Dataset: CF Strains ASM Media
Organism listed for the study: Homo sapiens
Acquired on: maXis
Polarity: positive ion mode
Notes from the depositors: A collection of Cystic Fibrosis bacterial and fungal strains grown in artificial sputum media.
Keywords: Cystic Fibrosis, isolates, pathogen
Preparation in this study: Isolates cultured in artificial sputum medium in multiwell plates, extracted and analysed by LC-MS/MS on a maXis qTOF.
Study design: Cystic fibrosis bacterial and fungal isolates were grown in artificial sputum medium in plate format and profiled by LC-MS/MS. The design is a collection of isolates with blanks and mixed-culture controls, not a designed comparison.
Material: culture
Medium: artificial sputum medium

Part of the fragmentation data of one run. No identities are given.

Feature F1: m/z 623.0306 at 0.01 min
187.023, 877 / 204.973, 1214 / 206.971, 985 / 289.944, 1241 / 331.957, 1417 / 336.947, 1147 / 344.262, 998 / 352.945, 945 / 353.961, 958 / 374.932, 931 / 393.972, 945 / 413.974, 1524 / 415.980, 1592 / 455.986, 1727 / 475.994, 1714 / 477.992, 3360 / 494.003, 1471 / 530.831, 918 / 536.944, 918 / 540.008, 10000 / 558.016, 1026 / 623.034, 7031

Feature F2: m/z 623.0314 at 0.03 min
246.998, 1208 / 287.955, 1225 / 289.942, 3062 / 331.955, 1225 / 332.950, 1140 / 352.965, 1174 / 354.943, 1122 / 393.972, 2127 / 413.976, 2263 / 415.970, 3537 / 416.978, 1310 / 455.997, 1632 / 457.978, 3215 / 475.997, 1531 / 477.991, 4237 / 540.005, 8588 / 541.009, 1938 / 542.000, 1293 / 557.501, 1225 / 558.018, 1326 / 558.082, 1242 / 623.031, 10000

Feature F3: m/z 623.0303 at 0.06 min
167.015, 1222 / 185.025, 1355 / 209.936, 1546 / 287.954, 2138 / 289.939, 1642 / 290.927, 1432 / 292.920, 1241 / 300.859, 1584 / 331.950, 2540 / 351.138, 1432 / 393.968, 2691 / 415.977, 2691 / 455.984, 1623 / 475.990, 4143 / 477.987, 3303 / 478.980, 1508 / 540.006, 10000 / 541.016, 1298 / 558.014, 8074 / 561.465, 1241 / 582.257, 1298 / 623.031, 9202

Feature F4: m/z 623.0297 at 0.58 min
186.975, 1606 / 212.970, 1561 / 329.947, 1267 / 331.951, 4820 / 351.951, 1877 / 353.954, 1357 / 379.828, 1493 / 393.970, 1742 / 415.967, 1380 / 442.392, 1606 / 455.982, 2036 / 457.983, 1538 / 475.994, 1673 / 477.988, 4974 / 519.993, 1720 / 540.004, 8302 / 541.007, 1606 / 543.166, 1787 / 558.014, 2849 / 602.015, 1583 / 620.513, 1425 / 623.032, 10000

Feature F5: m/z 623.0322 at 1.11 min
101.992, 1157 / 207.987, 1157 / 228.972, 1406 / 245.933, 1494 / 269.935, 1494 / 308.943, 1192 / 331.952, 2170 / 334.953, 1192 / 354.947, 1832 / 391.968, 1299 / 393.969, 2170 / 395.967, 1459 / 413.971, 2135 / 415.970, 1619 / 455.985, 2598 / 475.997, 2224 / 477.990, 5088 / 540.005, 10000 / 540.999, 1583 / 542.032, 1174 / 558.018, 3042 / 623.032, 8630

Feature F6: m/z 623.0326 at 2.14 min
267.935, 1220 / 274.931, 1350 / 285.944, 1645 / 289.001, 1146 / 331.952, 1239 / 351.977, 1146 / 372.956, 1146 / 373.965, 1313 / 393.969, 3383 / 411.978, 1775 / 415.975, 2569 / 416.039, 1202 / 416.975, 1960 / 455.979, 2551 / 475.991, 2256 / 477.991, 4585 / 513.241, 1275 / 540.006, 10000 / 541.012, 1368 / 558.018, 4935 / 559.009, 1220 / 623.035, 8298

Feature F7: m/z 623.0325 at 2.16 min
125.991, 1088 / 269.937, 1043 / 303.264, 1058 / 331.959, 1207 / 351.958, 1073 / 393.973, 2369 / 413.982, 1192 / 414.991, 1013 / 415.972, 1236 / 434.879, 968 / 455.988, 2756 / 457.986, 1594 / 475.999, 2294 / 477.031, 983 / 477.988, 5334 / 493.988, 1579 / 539.934, 1282 / 540.007, 10000 / 540.123, 1013 / 541.008, 1341 / 558.016, 1535 / 623.034, 5274

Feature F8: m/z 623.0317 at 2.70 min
145.960, 1428 / 166.010, 1406 / 186.969, 2097 / 287.942, 1540 / 290.031, 1517 / 303.991, 1473 / 331.955, 1986 / 351.967, 1585 / 393.999, 1562 / 413.983, 2142 / 415.972, 1986 / 455.977, 2187 / 467.869, 1428 / 475.991, 2209 / 477.992, 2879 / 489.070, 1606 / 540.010, 8035 / 541.011, 2856 / 558.016, 7543 / 616.436, 1451 / 618.362, 1562 / 623.032, 10000

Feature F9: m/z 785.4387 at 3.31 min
142.059, 780 / 198.122, 1144 / 199.187, 792 / 206.040, 893 / 226.125, 1636 / 245.074, 893 / 310.218, 1383 / 328.221, 2025 / 342.125, 1157 / 359.155, 10000 / 360.162, 2754 / 383.202, 906 / 383.260, 1207 / 393.260, 805 / 407.263, 1195 / 409.278, 1044 / 427.341, 755 / 428.308, 755 / 458.229, 1107 / 594.305, 855 / 749.404, 855 / 785.434, 3308

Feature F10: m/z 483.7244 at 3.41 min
73.889, 1216 / 120.080, 2167 / 121.085, 983 / 140.041, 983 / 150.088, 1333 / 166.087, 1017 / 181.130, 1083 / 185.165, 1050 / 207.102, 1283 / 217.148, 1450 / 228.194, 1133 / 251.129, 1234 / 252.018, 1050 / 252.121, 10000 / 253.120, 1616 / 266.926, 1033 / 268.174, 1300 / 322.067, 1133 / 335.180, 1017 / 366.055, 1216 / 369.998, 1000 / 407.197, 1250

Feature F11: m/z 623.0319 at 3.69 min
169.100, 1393 / 184.960, 1496 / 189.125, 1393 / 244.101, 1685 / 291.962, 1435 / 331.953, 2121 / 332.938, 1413 / 349.965, 1809 / 350.959, 1393 / 360.191, 1413 / 372.234, 1372 / 413.977, 1809 / 415.976, 1892 / 476.001, 2703 / 477.996, 2765 / 493.998, 2141 / 531.678, 1413 / 540.007, 8670 / 541.016, 1393 / 556.905, 1435 / 558.021, 3057 / 623.029, 10000

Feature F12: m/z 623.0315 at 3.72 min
104.889, 1472 / 187.015, 1537 / 208.969, 2208 / 246.061, 1580 / 306.151, 1407 / 311.942, 2186 / 331.948, 1775 / 351.965, 2750 / 361.167, 1429 / 373.232, 1537 / 393.965, 2858 / 396.970, 1451 / 405.215, 1754 / 432.998, 1819 / 435.982, 1602 / 455.983, 1797 / 457.981, 2035 / 477.989, 6084 / 540.003, 7252 / 541.007, 1689 / 558.017, 1516 / 623.032, 10000

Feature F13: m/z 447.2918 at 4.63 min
126.043, 1454 / 130.063, 1674 / 136.061, 1432 / 140.064, 1234 / 141.073, 1234 / 149.009, 1123 / 155.075, 1190 / 158.062, 1146 / 182.997, 1190 / 183.147, 1740 / 201.017, 1344 / 246.935, 1322 / 247.010, 1168 / 253.035, 1035 / 259.156, 1101 / 260.909, 1388 / 260.999, 1057 / 292.889, 1168 / 302.212, 1057 / 303.014, 1322 / 351.119, 1366 / 447.293, 10000

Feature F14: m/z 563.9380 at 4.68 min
137.025, 1605 / 141.019, 920 / 165.053, 1020 / 184.063, 886 / 224.837, 1003 / 271.988, 1538 / 272.987, 886 / 273.978, 2408 / 293.970, 10000 / 294.964, 1053 / 295.964, 1405 / 329.937, 1655 / 345.958, 1355 / 349.961, 853 / 363.965, 1705 / 364.964, 903 / 378.017, 1070 / 465.969, 1237 / 481.961, 1305 / 556.839, 1003 / 561.276, 903 / 561.328, 870

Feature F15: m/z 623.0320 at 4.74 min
269.980, 1563 / 291.941, 1518 / 294.947, 1518 / 331.953, 2122 / 332.970, 1809 / 351.954, 1452 / 352.943, 1585 / 393.975, 3438 / 396.962, 1943 / 413.984, 1452 / 415.973, 1719 / 455.985, 2300 / 457.988, 3171 / 475.990, 3328 / 477.989, 8109 / 495.992, 1741 / 540.004, 9287 / 540.997, 3215 / 558.017, 4109 / 602.039, 1719 / 615.858, 1741 / 623.032, 10000

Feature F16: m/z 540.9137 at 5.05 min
110.026, 1111 / 151.994, 1094 / 152.997, 2380 / 174.962, 1199 / 182.072, 1305 / 200.953, 1357 / 209.058, 1464 / 210.068, 6543 / 337.177, 1376 / 337.724, 1340 / 352.947, 5415 / 354.947, 9204 / 355.959, 1323 / 379.032, 9155 / 380.035, 4197 / 381.033, 10000 / 381.083, 2081 / 391.099, 1129 / 444.926, 1411 / 461.963, 1587 / 538.913, 1835 / 540.913, 2292

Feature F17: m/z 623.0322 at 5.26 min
184.066, 1051 / 197.141, 1085 / 234.918, 1169 / 239.957, 1136 / 273.017, 1272 / 284.969, 1119 / 292.016, 1220 / 331.152, 1169 / 331.952, 1662 / 352.958, 1237 / 372.184, 1102 / 393.972, 1627 / 413.262, 1492 / 455.982, 1916 / 457.978, 1508 / 476.021, 1339 / 477.010, 1322 / 477.983, 3711 / 540.002, 8253 / 541.009, 1407 / 558.010, 4219 / 623.028, 10000

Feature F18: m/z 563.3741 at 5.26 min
172.887, 1135 / 181.958, 890 / 190.895, 855 / 191.065, 925 / 210.060, 855 / 231.052, 1099 / 232.017, 1152 / 237.111, 768 / 244.135, 837 / 318.914, 1239 / 321.001, 1187 / 332.365, 1030 / 355.195, 733 / 365.108, 733 / 411.232, 925 / 416.225, 855 / 451.166, 803 / 452.176, 977 / 515.436, 803 / 531.151, 1082 / 559.916, 1082 / 563.376, 10000

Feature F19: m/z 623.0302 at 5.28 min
86.980, 1947 / 116.844, 1918 / 266.776, 1918 / 311.176, 2005 / 329.957, 3836 / 331.962, 1947 / 351.959, 2005 / 393.963, 2674 / 395.969, 4533 / 413.977, 1860 / 415.976, 6103 / 455.984, 2761 / 476.002, 2441 / 477.986, 7061 / 478.997, 2587 / 479.058, 1860 / 529.883, 1860 / 540.003, 10000 / 541.010, 2819 / 558.019, 5258 / 560.004, 1918 / 623.032, 8920

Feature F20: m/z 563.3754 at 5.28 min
80.946, 1282 / 149.011, 1071 / 152.016, 883 / 210.965, 1008 / 240.129, 1282 / 242.092, 903 / 304.879, 1155 / 319.148, 1617 / 340.055, 1155 / 344.812, 1008 / 349.947, 1261 / 363.102, 1302 / 390.176, 966 / 417.105, 883 / 420.274, 1155 / 428.855, 966 / 437.689, 1302 / 453.008, 1008 / 471.199, 1030 / 516.131, 1071 / 545.072, 945 / 563.372, 10000

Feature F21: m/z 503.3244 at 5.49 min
149.096, 717 / 172.125, 773 / 196.168, 759 / 244.169, 10000 / 245.171, 1309 / 246.173, 942 / 248.919, 844 / 249.142, 703 / 260.164, 4023 / 260.205, 1083 / 261.165, 1013 / 263.168, 970 / 264.088, 759 / 275.166, 689 / 283.147, 745 / 303.177, 1083 / 310.143, 914 / 340.873, 731 / 355.052, 773 / 379.235, 801 / 383.883, 900 / 463.181, 816

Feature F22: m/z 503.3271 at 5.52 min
81.116, 591 / 162.059, 739 / 167.025, 714 / 172.075, 579 / 184.069, 616 / 187.091, 751 / 215.867, 751 / 242.154, 566 / 244.169, 10000 / 245.176, 1934 / 260.164, 7217 / 261.170, 2340 / 262.173, 566 / 264.916, 566 / 275.142, 603 / 293.008, 591 / 298.196, 566 / 328.992, 628 / 351.976, 603 / 372.906, 776 / 445.219, 640 / 503.323, 813

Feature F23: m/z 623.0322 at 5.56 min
123.995, 1049 / 220.934, 936 / 287.943, 936 / 290.927, 1371 / 331.950, 1709 / 351.950, 1032 / 386.810, 903 / 393.972, 1000 / 408.158, 903 / 413.977, 2419 / 415.969, 1323 / 451.179, 1146 / 455.979, 2774 / 460.989, 1065 / 475.995, 1339 / 477.989, 1952 / 487.286, 1146 / 500.148, 1000 / 540.005, 4937 / 558.012, 2178 / 621.417, 5871 / 623.031, 10000

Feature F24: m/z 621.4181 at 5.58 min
116.029, 1172 / 208.883, 1250 / 228.906, 1250 / 244.032, 1348 / 287.948, 1543 / 331.952, 2109 / 373.963, 1797 / 381.201, 1270 / 393.977, 1426 / 413.978, 1406 / 415.973, 1523 / 416.006, 1230 / 447.470, 1270 / 455.983, 2227 / 477.986, 2461 / 521.002, 1445 / 540.003, 6406 / 541.008, 1934 / 558.020, 2559 / 559.019, 2852 / 575.003, 1270 / 621.418, 10000

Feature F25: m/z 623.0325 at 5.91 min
149.954, 1282 / 226.976, 1103 / 269.942, 1483 / 287.953, 1122 / 290.940, 1343 / 309.950, 1583 / 333.951, 1363 / 371.968, 1503 / 393.980, 3306 / 413.985, 2787 / 416.970, 1363 / 431.325, 1203 / 455.994, 1122 / 464.997, 1343 / 476.000, 3187 / 477.988, 4169 / 478.993, 2124 / 539.070, 1162 / 540.009, 7857 / 558.015, 1683 / 621.441, 1182 / 623.036, 10000

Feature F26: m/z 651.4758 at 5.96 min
165.086, 992 / 204.209, 949 / 228.071, 1245 / 264.091, 1118 / 265.100, 992 / 298.138, 1498 / 313.185, 992 / 323.234, 1034 / 330.335, 992 / 335.216, 1541 / 337.234, 10000 / 338.237, 2236 / 360.214, 1371 / 375.186, 886 / 427.124, 970 / 465.383, 907 / 466.881, 1055 / 483.201, 1076 / 521.157, 1140 / 543.067, 992 / 555.129, 1182 / 615.119, 907

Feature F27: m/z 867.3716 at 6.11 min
437.193, 454 / 438.194, 386 / 453.167, 10000 / 454.171, 3105 / 455.169, 1266 / 456.167, 324

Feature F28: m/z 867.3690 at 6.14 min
390.329, 309 / 409.038, 397 / 437.194, 1312 / 448.320, 303 / 451.309, 314 / 452.091, 330 / 453.030, 356 / 453.121, 397 / 453.168, 10000 / 454.170, 1893 / 455.169, 706 / 456.173, 424 / 759.023, 340

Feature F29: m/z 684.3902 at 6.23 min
83.031, 576 / 97.983, 470 / 159.068, 518 / 161.131, 518 / 181.133, 624 / 184.066, 480 / 227.990, 585 / 243.210, 634 / 250.157, 758 / 258.194, 537 / 261.019, 576 / 269.984, 825 / 270.185, 10000 / 271.185, 4126 / 272.202, 9644 / 273.203, 1285 / 396.044, 585 / 421.808, 537 / 437.184, 1277 / 446.529, 624 / 473.022, 643 / 599.974, 528

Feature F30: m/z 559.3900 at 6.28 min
63.902, 1674 / 151.112, 1074 / 166.989, 1364 / 174.908, 1033 / 210.033, 1116 / 262.839, 1116 / 270.184, 2500 / 271.190, 1301 / 272.199, 8535 / 272.708, 1301 / 273.204, 1963 / 288.194, 10000 / 289.195, 3367 / 301.998, 1116 / 307.219, 1136 / 341.086, 1178 / 352.954, 1095 / 369.184, 1322 / 381.255, 1157 / 412.212, 1053 / 437.190, 1528 / 447.092, 1074

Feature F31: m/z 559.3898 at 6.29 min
130.085, 1152 / 136.932, 1133 / 247.197, 1250 / 248.910, 938 / 250.952, 977 / 264.172, 1035 / 270.185, 1602 / 271.176, 1172 / 271.197, 1113 / 272.199, 10000 / 273.299, 1035 / 288.194, 6445 / 288.263, 977 / 289.203, 1094 / 294.190, 1113 / 311.014, 938 / 320.171, 1230 / 331.289, 1309 / 390.902, 977 / 435.176, 1133 / 460.852, 977 / 478.814, 1152

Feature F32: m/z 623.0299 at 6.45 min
111.041, 1442 / 168.004, 1638 / 183.950, 1540 / 184.072, 1564 / 291.949, 1638 / 292.923, 1540 / 331.952, 1442 / 345.687, 1540 / 356.965, 1711 / 372.944, 1662 / 393.971, 3861 / 400.443, 1515 / 418.764, 1467 / 437.203, 1467 / 455.993, 3324 / 475.207, 1564 / 475.986, 2323 / 477.987, 4596 / 540.007, 9877 / 541.011, 1906 / 558.022, 3936 / 623.033, 10000

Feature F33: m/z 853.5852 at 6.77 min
175.134, 1628 / 207.999, 1654 / 251.094, 1395 / 299.272, 1576 / 331.170, 1292 / 349.259, 1447 / 356.380, 1266 / 368.127, 1395 / 371.150, 1447 / 399.390, 1860 / 489.078, 1215 / 513.065, 1395 / 524.470, 1344 / 588.239, 1447 / 644.026, 1680 / 733.017, 1266 / 733.394, 1473 / 768.929, 1344 / 807.976, 1783 / 849.669, 1473 / 850.633, 1266 / 853.580, 10000

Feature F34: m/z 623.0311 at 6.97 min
151.149, 1620 / 158.963, 1704 / 198.980, 1733 / 245.949, 1704 / 247.998, 1872 / 248.923, 1704 / 250.972, 2012 / 283.017, 5448 / 319.660, 2318 / 331.946, 2990 / 349.408, 1620 / 351.959, 1565 / 352.949, 2012 / 354.004, 1955 / 395.963, 2347 / 413.988, 1760 / 463.357, 1955 / 475.987, 7322 / 477.992, 3688 / 540.005, 7852 / 558.016, 3380 / 623.032, 10000

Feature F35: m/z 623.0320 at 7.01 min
103.006, 2124 / 165.020, 1863 / 173.078, 1863 / 186.963, 2093 / 204.975, 1896 / 268.885, 2026 / 283.020, 4709 / 341.301, 3007 / 351.962, 2059 / 391.965, 1961 / 393.966, 3301 / 411.958, 2158 / 412.943, 2059 / 415.969, 2158 / 444.248, 2124 / 475.997, 3171 / 477.508, 2288 / 477.995, 10000 / 478.991, 1928 / 540.003, 9803 / 558.017, 4968 / 623.036, 7879

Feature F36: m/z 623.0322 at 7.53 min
153.928, 2508 / 179.148, 1934 / 184.071, 2327 / 244.129, 1783 / 267.933, 1934 / 290.933, 2235 / 292.923, 2084 / 319.222, 1873 / 347.267, 1934 / 349.962, 2750 / 351.952, 2870 / 375.837, 1843 / 393.967, 1904 / 414.224, 1783 / 415.971, 2235 / 455.988, 4443 / 475.985, 2689 / 476.022, 1812 / 477.992, 2296 / 481.394, 1873 / 540.010, 8370 / 623.031, 10000

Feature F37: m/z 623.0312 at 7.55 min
104.044, 2750 / 162.958, 2266 / 200.944, 2137 / 227.927, 2071 / 227.996, 1974 / 287.935, 2007 / 289.942, 3236 / 309.289, 2493 / 381.096, 1974 / 393.968, 3172 / 415.976, 1974 / 423.160, 2266 / 455.981, 2686 / 457.986, 2071 / 475.993, 4273 / 540.002, 8773 / 540.086, 1941 / 541.015, 4175 / 558.023, 4953 / 621.128, 2071 / 621.423, 4014 / 623.034, 10000

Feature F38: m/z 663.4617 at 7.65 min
80.946, 1133 / 82.922, 1151 / 123.114, 938 / 133.079, 1115 / 175.145, 1062 / 225.162, 850 / 229.101, 991 / 231.899, 991 / 256.822, 867 / 299.330, 1168 / 300.997, 938 / 304.015, 974 / 313.178, 1080 / 384.281, 991 / 404.211, 1186 / 417.284, 903 / 440.217, 974 / 484.836, 1027 / 503.885, 938 / 523.462, 1062 / 523.541, 956 / 663.465, 10000

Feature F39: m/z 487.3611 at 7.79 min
147.093, 970 / 176.968, 724 / 199.077, 574 / 206.111, 683 / 223.962, 519 / 293.986, 533 / 303.029, 697 / 315.197, 656 / 317.209, 574 / 333.170, 615 / 339.891, 751 / 374.028, 587 / 382.125, 710 / 395.210, 861 / 407.925, 642 / 429.016, 874 / 432.225, 601 / 432.353, 806 / 471.354, 697 / 485.367, 697 / 485.397, 683 / 487.361, 10000

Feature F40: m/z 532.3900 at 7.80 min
110.061, 5713 / 137.135, 5713 / 143.017, 10000 / 164.927, 7144 / 166.097, 4614 / 175.133, 7910 / 293.209, 7144 / 298.282, 5054 / 304.949, 5054 / 340.327, 5932 / 398.350, 7031 / 405.304, 6811 / 429.263, 4834 / 433.027, 5273 / 448.354, 6265 / 464.273, 5493 / 475.221, 6265 / 478.337, 4285 / 514.295, 4614 / 529.355, 4504 / 530.268, 4394 / 532.391, 7583

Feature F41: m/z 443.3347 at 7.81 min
82.073, 725 / 87.043, 917 / 135.121, 695 / 146.053, 695 / 166.979, 799 / 174.099, 947 / 182.078, 902 / 182.119, 902 / 188.076, 887 / 231.948, 769 / 243.133, 814 / 255.994, 666 / 259.130, 740 / 283.260, 2338 / 284.271, 1095 / 331.184, 902 / 340.324, 2249 / 340.363, 1154 / 341.204, 754 / 424.314, 799 / 440.416, 932 / 443.335, 10000

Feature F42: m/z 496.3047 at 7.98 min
68.088, 753 / 82.944, 1211 / 120.044, 753 / 134.024, 753 / 138.013, 818 / 142.948, 753 / 157.817, 1047 / 159.116, 900 / 160.070, 851 / 184.887, 999 / 202.112, 999 / 221.106, 802 / 242.148, 769 / 251.227, 1015 / 260.165, 10000 / 261.171, 1702 / 262.165, 1064 / 298.158, 835 / 298.955, 867 / 316.225, 1097 / 396.068, 884 / 398.358, 884

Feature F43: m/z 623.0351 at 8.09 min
156.072, 1626 / 233.078, 1748 / 246.926, 1718 / 264.279, 2086 / 271.187, 1564 / 281.180, 1840 / 309.957, 1810 / 322.241, 2637 / 332.992, 1564 / 393.972, 1994 / 414.969, 1963 / 416.957, 1871 / 477.986, 2455 / 522.223, 1779 / 540.001, 5552 / 541.002, 3836 / 543.074, 1963 / 555.995, 1810 / 558.019, 2484 / 559.010, 2392 / 620.353, 1626 / 623.033, 10000

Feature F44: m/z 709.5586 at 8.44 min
164.005, 372 / 184.069, 320 / 353.266, 10000 / 354.269, 1880 / 355.276, 360 / 378.335, 360 / 379.282, 7100 / 380.285, 2003 / 571.476, 331

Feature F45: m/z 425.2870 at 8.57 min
117.025, 585 / 118.085, 634 / 121.105, 793 / 123.121, 793 / 143.071, 963 / 150.027, 646 / 173.143, 793 / 188.969, 598 / 190.135, 878 / 203.066, 829 / 206.088, 561 / 231.010, 573 / 264.266, 707 / 281.176, 598 / 322.206, 598 / 333.075, 854 / 352.357, 585 / 363.227, 598 / 367.867, 732 / 408.431, 598 / 423.226, 707 / 425.288, 10000

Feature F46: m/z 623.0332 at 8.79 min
117.091, 3364 / 133.038, 2491 / 227.126, 2087 / 247.929, 1837 / 252.274, 2056 / 264.267, 2646 / 265.272, 2211 / 268.262, 1806 / 283.268, 2679 / 288.986, 1868 / 289.013, 2025 / 291.941, 2865 / 373.981, 1994 / 391.016, 2180 / 393.969, 2709 / 415.972, 2865 / 475.993, 4049 / 477.988, 1931 / 540.006, 3674 / 558.012, 4454 / 589.527, 2025 / 623.034, 10000

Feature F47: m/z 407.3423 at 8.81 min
82.064, 705 / 86.094, 632 / 112.937, 632 / 114.993, 571 / 120.080, 1398 / 121.091, 644 / 124.999, 608 / 135.114, 668 / 142.074, 790 / 153.054, 717 / 154.027, 802 / 163.021, 814 / 181.052, 705 / 182.083, 693 / 184.066, 1580 / 221.153, 644 / 250.172, 729 / 264.267, 923 / 292.304, 705 / 364.353, 632 / 373.309, 681 / 407.344, 10000

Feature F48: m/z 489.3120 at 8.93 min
184.069, 783 / 200.941, 1044 / 203.052, 591 / 213.103, 604 / 223.132, 701 / 236.212, 563 / 277.138, 577 / 305.209, 604 / 342.258, 687 / 354.075, 728 / 363.170, 1016 / 369.332, 920 / 376.272, 756 / 399.211, 646 / 425.335, 783 / 432.349, 756 / 433.052, 591 / 444.322, 756 / 445.324, 742 / 471.380, 577 / 487.365, 838 / 489.311, 10000

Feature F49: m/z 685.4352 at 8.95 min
97.097, 912 / 120.965, 961 / 164.010, 928 / 184.071, 1466 / 266.176, 880 / 267.156, 977 / 283.120, 1010 / 286.104, 928 / 315.222, 961 / 335.226, 1075 / 357.217, 896 / 396.214, 994 / 413.302, 912 / 421.253, 912 / 429.221, 863 / 506.288, 1010 / 547.475, 1613 / 549.481, 1938 / 603.426, 1010 / 629.424, 863 / 678.662, 863 / 685.435, 10000

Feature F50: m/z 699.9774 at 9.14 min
117.094, 1075 / 133.087, 1311 / 175.135, 1147 / 184.074, 10000 / 184.106, 1129 / 185.082, 1348 / 186.126, 1075 / 233.224, 1276 / 234.177, 2715 / 282.278, 1111 / 328.282, 1147 / 338.840, 1038 / 381.298, 1713 / 421.237, 1166 / 480.299, 1038 / 488.327, 1458 / 495.389, 1202 / 563.498, 1458 / 603.530, 1840 / 604.545, 1093 / 696.598, 1075 / 697.616, 1202

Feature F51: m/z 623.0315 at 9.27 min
121.015, 2128 / 132.985, 2001 / 226.970, 2128 / 246.020, 2318 / 250.255, 1969 / 264.269, 5495 / 265.269, 2636 / 276.182, 2001 / 282.284, 2222 / 302.136, 2096 / 307.944, 2192 / 333.950, 2254 / 364.303, 2477 / 393.966, 2730 / 415.973, 3016 / 475.997, 2763 / 477.989, 4860 / 539.798, 2192 / 540.005, 5589 / 553.322, 2096 / 558.007, 5525 / 623.029, 10000

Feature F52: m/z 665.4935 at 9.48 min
79.053, 1323 / 115.067, 1388 / 169.125, 1345 / 247.244, 1388 / 259.223, 1561 / 264.267, 5161 / 353.238, 1323 / 370.353, 1801 / 381.297, 1367 / 381.340, 1367 / 409.250, 2083 / 409.367, 1454 / 439.195, 2169 / 495.265, 3730 / 496.268, 4187 / 523.469, 2429 / 524.466, 1996 / 551.325, 4426 / 552.338, 2169 / 609.392, 2083 / 663.454, 1605 / 665.493, 10000

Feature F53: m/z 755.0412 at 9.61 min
97.074, 1328 / 117.091, 2241 / 175.134, 3811 / 176.134, 2103 / 176.162, 1138 / 184.073, 10000 / 186.125, 3931 / 215.153, 1086 / 224.173, 1155 / 233.176, 2035 / 244.167, 3225 / 273.182, 1483 / 281.183, 1276 / 282.207, 1172 / 331.210, 1190 / 331.235, 1207 / 389.767, 1155 / 393.280, 1086 / 407.315, 1655 / 423.321, 1914 / 643.990, 1104 / 751.481, 1517

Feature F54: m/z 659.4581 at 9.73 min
99.119, 1735 / 101.094, 1284 / 133.103, 1306 / 149.052, 1599 / 151.147, 1284 / 213.000, 1306 / 223.145, 1802 / 255.172, 1329 / 334.140, 2207 / 335.201, 1329 / 353.210, 2500 / 354.274, 1373 / 445.271, 1487 / 465.322, 2996 / 503.145, 1554 / 521.361, 1351 / 547.335, 3560 / 551.333, 2140 / 577.456, 2522 / 578.459, 1442 / 599.442, 1644 / 659.460, 10000

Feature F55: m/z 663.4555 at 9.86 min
121.100, 1525 / 128.069, 1731 / 252.269, 2893 / 264.267, 10000 / 276.163, 1628 / 281.063, 1912 / 307.188, 1525 / 322.173, 1525 / 349.337, 1680 / 449.305, 1550 / 495.264, 3152 / 496.276, 2842 / 523.466, 3591 / 524.482, 1602 / 525.617, 2325 / 551.331, 3230 / 607.400, 5166 / 608.395, 1912 / 625.147, 1576 / 661.458, 4651 / 661.649, 1705 / 663.465, 5454

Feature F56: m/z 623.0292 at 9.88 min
79.056, 874 / 236.233, 945 / 249.968, 932 / 252.266, 1118 / 264.268, 10000 / 265.274, 1733 / 269.931, 989 / 274.184, 960 / 282.279, 2665 / 325.213, 1046 / 355.089, 874 / 398.186, 903 / 415.220, 1017 / 415.970, 1834 / 421.171, 1017 / 477.987, 2021 / 540.006, 3797 / 558.024, 1333 / 604.606, 1276 / 619.360, 989 / 620.361, 1261 / 623.032, 2823

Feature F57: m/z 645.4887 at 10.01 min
116.997, 952 / 139.090, 1003 / 177.116, 1107 / 183.209, 2007 / 184.206, 1194 / 193.120, 1055 / 208.036, 934 / 252.269, 1124 / 262.252, 1558 / 264.272, 5605 / 265.267, 1142 / 282.278, 3650 / 298.148, 969 / 327.257, 1194 / 341.314, 1021 / 405.325, 1003 / 461.002, 986 / 474.255, 1246 / 560.368, 952 / 630.617, 1090 / 643.477, 1454 / 645.489, 10000

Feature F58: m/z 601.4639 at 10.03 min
86.061, 1090 / 103.083, 916 / 123.119, 930 / 141.021, 742 / 148.081, 814 / 158.057, 988 / 160.043, 828 / 239.150, 742 / 270.167, 828 / 283.116, 828 / 297.150, 785 / 313.284, 1047 / 314.051, 930 / 337.282, 843 / 370.357, 800 / 377.241, 1047 / 378.330, 770 / 482.310, 742 / 504.282, 727 / 598.557, 1061 / 599.594, 872 / 601.465, 10000

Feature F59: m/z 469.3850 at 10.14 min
95.082, 866 / 102.088, 1187 / 139.080, 1093 / 162.114, 904 / 195.134, 1187 / 219.041, 961 / 226.231, 697 / 239.154, 753 / 247.138, 979 / 254.246, 2354 / 270.239, 1676 / 285.291, 961 / 308.813, 1036 / 311.292, 810 / 320.776, 734 / 330.971, 772 / 371.387, 1017 / 410.744, 715 / 433.325, 866 / 466.534, 979 / 467.422, 979 / 469.386, 10000

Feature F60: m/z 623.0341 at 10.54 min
102.054, 1314 / 134.088, 1729 / 135.084, 1222 / 206.937, 1567 / 252.266, 1222 / 264.269, 10000 / 265.274, 2212 / 272.702, 2005 / 275.219, 1222 / 284.292, 1222 / 292.236, 1222 / 294.218, 1452 / 313.273, 1222 / 476.352, 1290 / 511.275, 1290 / 574.612, 1245 / 585.999, 1290 / 605.486, 1290 / 619.367, 4817 / 620.369, 1867 / 621.420, 1498 / 623.029, 6429
